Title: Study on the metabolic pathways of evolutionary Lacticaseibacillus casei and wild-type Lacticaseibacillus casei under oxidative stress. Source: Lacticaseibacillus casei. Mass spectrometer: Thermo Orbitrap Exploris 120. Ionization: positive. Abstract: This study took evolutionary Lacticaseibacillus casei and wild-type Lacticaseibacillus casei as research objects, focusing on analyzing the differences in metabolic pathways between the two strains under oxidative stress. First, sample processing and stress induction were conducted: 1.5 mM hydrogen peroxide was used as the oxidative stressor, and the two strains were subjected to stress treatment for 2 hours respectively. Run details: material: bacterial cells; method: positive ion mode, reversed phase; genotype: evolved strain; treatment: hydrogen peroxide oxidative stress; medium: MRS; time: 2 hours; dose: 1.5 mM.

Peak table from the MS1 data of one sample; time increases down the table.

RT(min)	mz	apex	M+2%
0.54	146.0812	6.7e6	-
0.54	114.0606	5.9e6	-
0.54	248.1604	5.4e6	-
0.54	276.1553	5.4e6	-
0.54	116.5738	4.4e6	-
0.54	129.1022	4.3e6	-
0.54	129.5760	4.3e6	-
0.54	227.1138	4.3e6	-
0.54	275.1714	3.7e6	-
0.54	212.1029	3.3e6	-
0.54	325.1607	3.2e6	-
0.54	122.5864	3.2e6	-
0.54	243.1088	3.1e6	-
0.54	168.0816	2.6e6	-
0.54	181.5997	2.4e6	-
0.54	175.0895	2.4e6	-
0.54	246.0406	2.3e6	-
0.54	148.1102	2.3e6	-
0.54	138.5813	2.2e6	-
0.54	198.0873	2.0e6	-
0.54	305.1821	1.9e6	-
0.55	215.0876	8.6e6	13
0.55	231.0652	6.7e6	-
0.55	115.0866	4.1e6	-
0.55	241.1295	3.8e6	-
0.55	107.0527	3.4e6	-
0.55	137.0759	2.5e6	-
0.55	315.1878	2.0e6	-
0.56	237.0696	2.0e6	-
0.56	169.0948	1.4e7	-
0.56	331.1476	7.0e6	-
0.56	359.1649	3.1e6	-
0.56	185.0895	2.1e6	-
0.56	175.1267	2.6e6	-
0.56	347.1217	2.6e6	-
0.56	427.1516	2.6e6	-
0.56	455.1579	2.3e6	-
0.56	365.1884	2.1e6	-
0.56	443.1257	2.1e6	-
0.57	327.0516	1.0e7	-
0.57	259.0641	8.3e6	-
0.57	200.0406	6.0e6	-
0.57	395.0391	4.3e6	-
0.57	463.0265	3.6e6	-
0.57	353.1296	3.0e6	-
0.57	177.0610	2.9e6	-
0.57	193.0349	2.6e6	-
0.57	185.0686	2.0e6	-
0.57	343.0255	1.2e7	-
0.57	178.0587	7.6e6	-
0.57	275.0380	7.4e6	-
0.57	358.9995	5.5e6	-
0.57	411.0130	5.2e6	-
0.57	479.0006	4.4e6	-
0.57	223.0245	4.1e6	-
0.57	546.9878	3.8e6	-
0.57	494.9746	3.5e6	-
0.57	426.9870	3.4e6	-
0.57	562.9617	3.3e6	-
0.57	531.0141	2.9e6	-
0.57	194.0326	2.6e6	-
0.57	291.0120	2.5e6	-
0.57	614.9755	2.5e6	-
0.57	630.9492	2.4e6	-
0.58	158.9641	1.4e7	-
0.58	446.8878	1.4e7	8
0.58	310.9129	1.2e7	-
0.58	530.8493	8.6e6	15
0.58	106.9506	8.4e6	-
0.58	362.9265	8.3e6	-
0.58	189.1597	8.0e6	-
0.58	514.8753	7.8e6	-
0.58	598.8369	7.0e6	16
0.58	355.0578	6.7e6	-
0.58	430.9138	6.4e6	-
0.58	216.0145	5.6e6	-
0.58	188.1758	5.2e6	-
0.58	582.8630	4.9e6	-
0.58	387.0057	4.9e6	16
0.58	614.8108	4.7e6	-
0.58	294.9390	4.7e6	-
0.58	666.8245	4.6e6	-
0.58	507.0067	4.2e6	-
0.58	498.9014	3.9e6	-
0.58	574.9941	3.8e6	-
0.58	750.7858	3.5e6	-
0.58	650.8506	3.2e6	-
0.58	734.8122	3.2e6	-
0.58	491.0328	2.8e6	-
0.58	658.9562	2.7e6	-
0.58	642.9820	2.6e6	-
0.58	566.8892	2.3e6	-
0.58	559.0205	2.2e6	-
0.58	818.7734	2.1e6	-
0.58	710.9691	2.1e6	-
0.58	718.8375	2.0e6	-
0.58	328.8847	1.9e6	-
0.58	462.8618	1.3e7	15
0.58	274.8733	1.2e7	-
0.58	326.8869	1.1e7	-
